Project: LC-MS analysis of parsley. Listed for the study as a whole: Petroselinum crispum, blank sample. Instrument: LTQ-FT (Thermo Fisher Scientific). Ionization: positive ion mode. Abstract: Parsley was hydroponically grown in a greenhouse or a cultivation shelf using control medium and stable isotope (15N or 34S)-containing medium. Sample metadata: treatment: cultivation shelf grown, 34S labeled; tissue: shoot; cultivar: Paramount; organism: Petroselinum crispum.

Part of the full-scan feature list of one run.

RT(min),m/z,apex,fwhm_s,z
9.80,423.954,4.6e5,42,-
9.80,425.952,3.1e5,38,1
9.80,424.955,2.6e5,42,-
9.80,519.212,2.2e5,41,-
9.84,265.015,1.5e6,42,1
9.84,241.999,6.9e5,42,1
9.84,192.062,5.6e5,38,-
9.84,962.245,2.2e5,22,-
9.90,151.035,2.7e5,38,-
9.90,517.719,2.5e5,38,-
9.90,439.931,2.4e5,34,-
9.96,280.993,9.8e5,37,1
9.96,257.977,4.7e5,37,-
9.96,197.040,3.2e5,38,-
9.96,208.039,2.2e5,33,-
9.96,213.018,2.2e5,37,-
10.91,382.761,5.6e5,13,-
10.91,298.799,4.9e5,13,-
10.91,466.722,4.8e5,16,-
10.91,634.645,4.8e5,16,-
10.91,550.684,4.7e5,16,-
10.91,718.606,3.7e5,16,-
10.91,214.838,2.7e5,13,-
10.91,552.682,2.3e5,13,-
10.98,802.568,2.9e5,16,-
10.98,636.643,2.7e5,16,-
10.98,804.567,2.6e5,16,-
10.98,720.607,2.5e5,16,-
11.10,780.639,2.2e5,39,-
11.16,694.679,3.5e5,35,1
11.16,610.719,3.2e5,43,-
11.16,526.758,2.8e5,41,-
11.16,762.667,2.7e5,18,-
11.16,862.601,2.4e5,32,-
11.28,886.533,2.8e5,41,-
11.34,342.818,6.2e5,15,-
11.34,380.775,6.0e5,15,-
11.34,464.736,5.6e5,15,-
11.34,716.619,4.9e5,15,-
11.34,800.583,4.6e5,15,-
11.34,884.543,3.8e5,20,-
11.34,632.655,3.5e5,15,-
11.34,802.577,3.1e5,15,-
11.34,466.735,2.5e5,15,-
11.47,694.680,3.7e5,18,-
11.47,614.326,2.4e5,36,-
11.52,594.745,4.2e5,14,-
11.52,342.860,3.0e5,18,-
11.52,778.641,2.7e5,18,-
11.52,618.664,2.3e5,19,-
11.55,290.847,3.4e6,21,1
11.55,542.731,2.6e6,18,1
11.55,626.692,2.5e6,18,1
11.55,374.808,2.3e6,21,1
11.55,458.770,2.3e6,21,1
11.55,710.654,2.0e6,18,1
11.55,794.615,1.5e6,18,1
11.55,206.886,1.2e6,39,-
11.55,878.577,1.1e6,18,1
11.55,962.536,7.7e5,14,-
11.55,964.533,7.1e5,26,-
11.55,678.707,4.8e5,14,-
11.55,510.783,4.6e5,35,-
11.55,762.668,4.3e5,14,-
11.55,846.631,3.9e5,35,-
11.55,714.650,3.8e5,21,-
11.55,546.728,3.6e5,18,-
11.55,630.689,3.5e5,29,-
11.55,848.628,3.2e5,14,-
11.55,426.822,3.0e5,21,-
11.55,930.593,2.9e5,14,-
11.55,764.667,2.9e5,14,-
11.55,966.526,2.8e5,10,-
11.55,680.706,2.6e5,10,-
11.55,932.588,2.6e5,22,-
11.55,462.767,2.4e5,29,-
11.55,668.674,2.3e5,14,-
11.60,798.611,4.0e5,22,-
11.60,1048.497,4.0e5,14,-
11.60,882.570,3.9e5,22,-
11.60,583.757,2.4e5,11,-
11.64,302.988,2.4e5,18,-
11.82,381.079,6.2e5,16,1
11.88,489.191,2.2e5,13,-
11.97,652.228,9.4e5,17,1
11.97,490.176,8.3e5,19,1
11.97,418.155,2.9e5,13,-
12.03,492.191,7.2e5,19,1
12.03,148.060,4.1e5,14,-
12.15,330.139,2.2e5,13,-
12.27,365.164,1.4e6,18,1
12.31,183.086,1.7e6,20,1
12.31,221.042,4.6e5,23,-
12.40,383.094,8.9e5,24,1
12.40,652.229,5.1e5,15,1
12.40,345.139,4.5e5,27,1
12.40,725.210,3.4e5,20,1
12.40,727.222,2.5e5,20,-
12.44,525.202,8.0e5,18,1
12.44,887.259,7.0e5,18,1
